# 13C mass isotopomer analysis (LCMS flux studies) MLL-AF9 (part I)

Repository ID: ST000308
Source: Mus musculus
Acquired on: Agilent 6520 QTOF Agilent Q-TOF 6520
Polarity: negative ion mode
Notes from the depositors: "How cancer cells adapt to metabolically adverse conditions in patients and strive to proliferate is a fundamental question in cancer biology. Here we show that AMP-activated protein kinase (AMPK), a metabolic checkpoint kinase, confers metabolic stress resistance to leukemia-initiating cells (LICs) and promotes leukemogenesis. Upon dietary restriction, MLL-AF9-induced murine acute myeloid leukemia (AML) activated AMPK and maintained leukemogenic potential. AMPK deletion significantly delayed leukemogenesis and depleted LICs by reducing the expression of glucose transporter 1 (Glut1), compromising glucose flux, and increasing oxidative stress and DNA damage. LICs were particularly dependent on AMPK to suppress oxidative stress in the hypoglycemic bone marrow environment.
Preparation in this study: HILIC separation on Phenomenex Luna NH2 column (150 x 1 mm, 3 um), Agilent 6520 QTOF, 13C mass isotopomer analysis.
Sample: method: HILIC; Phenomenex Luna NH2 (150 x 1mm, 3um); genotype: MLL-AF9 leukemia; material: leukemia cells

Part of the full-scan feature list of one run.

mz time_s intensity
154.879 678 1.7e3
171.137 679 1.7e3
152.882 680 4.4e3
328.755 680 3.0e3
796.530 680 2.9e3
118.969 680 2.8e3
432.118 680 1.8e3
997.013 680 1.2e3
261.056 681 1.6e3
212.838 681 1.5e3
854.500 681 1.3e3
326.037 681 1.2e3
438.215 683 1.9e3
230.076 683 1.4e3
334.124 684 3.8e3
223.019 684 2.3e3
797.539 684 1.4e3
274.054 685 1.6e3
887.555 685 1.3e3
804.549 686 1.6e3
290.091 691 1.5e3
261.054 692 1.5e3
223.023 693 1.4e3
198.955 694 2.1e3
161.055 695 2.8e3
329.921 695 1.9e3
333.136 696 2.1e3
793.575 696 1.4e3
852.504 697 1.9e3
202.082 697 1.9e3
188.066 697 1.4e3
217.013 697 1.3e3
290.081 698 1.5e3
165.039 699 5.1e3
267.072 699 1.9e3
202.084 700 2.0e3
269.013 700 1.4e3
465.150 701 2.0e3
303.000 703 4.4e3
152.996 703 2.4e3
